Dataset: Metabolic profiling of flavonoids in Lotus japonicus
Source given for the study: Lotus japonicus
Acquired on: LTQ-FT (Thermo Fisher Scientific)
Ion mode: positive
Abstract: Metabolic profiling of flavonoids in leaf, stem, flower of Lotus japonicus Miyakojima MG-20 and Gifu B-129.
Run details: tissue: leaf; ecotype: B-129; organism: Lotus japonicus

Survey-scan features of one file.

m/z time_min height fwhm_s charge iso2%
328.2345 36.16 2.2e4 73 - -
252.0878 36.18 2.6e4 6 - -
344.1354 36.19 6.6e4 4 - -
327.1030 36.21 7.4e4 12 - -
250.2104 36.21 5.0e4 4 - -
331.0773 36.21 4.3e4 15 - -
788.3400 36.21 2.2e4 9 - -
497.2022 36.22 1.1e5 11 1 -
376.0343 36.22 3.0e4 4 - -
378.0313 36.22 2.8e4 9 - -
457.2094 36.22 2.7e4 10 1 -
382.0310 36.22 2.2e4 349 - -
475.2201 36.24 1.3e5 11 1 -
309.0981 36.24 8.2e4 3 1 -
793.2954 36.24 3.0e4 11 1 -
492.2468 36.25 1.2e5 11 1 -
935.3889 36.25 6.1e4 16 1 18
494.1285 36.25 4.7e4 13 - -
905.3781 36.25 3.6e4 24 1 -
585.2429 36.25 2.6e4 8 - -
973.9750 36.25 2.1e4 6 - -
657.1806 36.27 7.7e4 11 2 -
677.1214 36.27 3.6e4 17 - -
267.2371 36.27 3.4e4 14 - -
791.2245 36.27 3.3e4 14 - -
672.1860 36.27 3.3e4 8 2 -
835.2390 36.27 2.1e4 6 2 -
675.1944 36.28 1.1e5 11 1 -
349.0911 36.28 1.1e5 11 1 -
309.0983 36.28 9.8e4 11 1 -
376.0343 36.28 3.4e4 14 - -
953.2749 36.28 3.2e4 10 - -
623.2014 36.28 2.6e4 13 - -
968.2792 36.28 2.4e4 7 2 -
640.2281 36.30 1.3e5 12 1 -
790.7233 36.30 7.8e4 14 - -
250.2105 36.30 5.5e4 16 - -
820.2327 36.30 5.4e4 10 2 -
670.2389 36.30 3.7e4 10 - -
823.3067 36.30 2.2e4 9 - -
813.2151 36.30 2.2e4 8 2 -
319.0765 36.30 2.1e4 10 - -
971.2896 36.30 2.0e4 10 - -
610.2172 36.31 1.2e5 16 1 -
805.2274 36.31 9.5e4 11 2 -
298.1016 36.31 6.0e4 5 - -
1011.2207 36.31 4.6e4 11 1 51
315.1283 36.31 3.3e4 7 - -
715.1266 36.31 2.9e4 13 - -
1003.2259 36.31 2.8e4 11 1 -
985.2050 36.31 2.3e4 14 - -
981.2094 36.33 6.3e4 16 1 42
272.1925 36.33 6.2e4 5 - -
575.1797 36.33 5.2e4 13 1 -
687.1123 36.33 4.1e4 15 1 70
667.1661 36.33 3.7e4 18 - -
697.1773 36.33 3.2e4 12 1 -
953.7765 36.33 2.7e4 11 2 -
335.0544 36.33 2.7e4 15 - -
297.0944 36.33 2.3e4 9 - -
494.6303 36.33 2.3e4 14 - -
685.1153 36.34 7.0e4 17 - -
479.1231 36.34 5.4e4 18 2 -
378.0314 36.34 3.1e4 17 - -
593.1905 36.34 2.8e4 13 - -
1019.2759 36.34 2.5e4 8 1 -
642.1750 36.36 1.1e5 13 2 -
790.2218 36.36 8.6e4 14 - -
963.2597 36.36 2.2e4 19 1 -
957.2419 36.36 2.1e4 16 - -
973.2149 36.37 2.9e4 16 - -
938.2694 36.37 2.5e4 13 2 -
958.4680 36.39 3.2e4 10 1 -
775.2156 36.41 1.0e5 10 2 -
279.0875 36.41 4.1e4 6 - -
284.2080 36.41 3.4e4 80 - -
637.1549 36.42 4.2e4 12 - -
659.0996 36.42 4.2e4 12 - -
300.2031 36.42 2.4e4 52 - -
955.1936 36.44 2.2e4 16 1 -
760.2099 36.45 1.0e5 7 2 -
647.1101 36.45 9.3e4 12 1 -
951.1973 36.45 6.6e4 10 1 60
933.2479 36.45 3.1e4 10 1 -
617.1483 36.45 3.1e4 10 - -
615.1579 36.45 2.2e4 19 - -
464.1175 36.47 8.3e4 10 2 -
295.2685 36.47 5.9e4 10 - -
316.0718 36.47 5.8e4 10 2 -
594.1855 36.47 2.7e4 11 - -
943.2027 36.47 2.4e4 12 - -
646.1020 36.48 3.8e4 8 - -
927.2303 36.48 3.4e4 9 1 -
400.0389 36.48 3.3e4 16 - -
958.9696 36.48 2.9e4 23 - -
1027.3740 36.50 7.4e4 10 1 21
811.9254 36.50 2.3e4 12 - -
631.1379 36.50 2.1e4 10 - -
605.1904 36.51 6.4e4 8 1 -
316.0719 36.51 5.3e4 6 - -
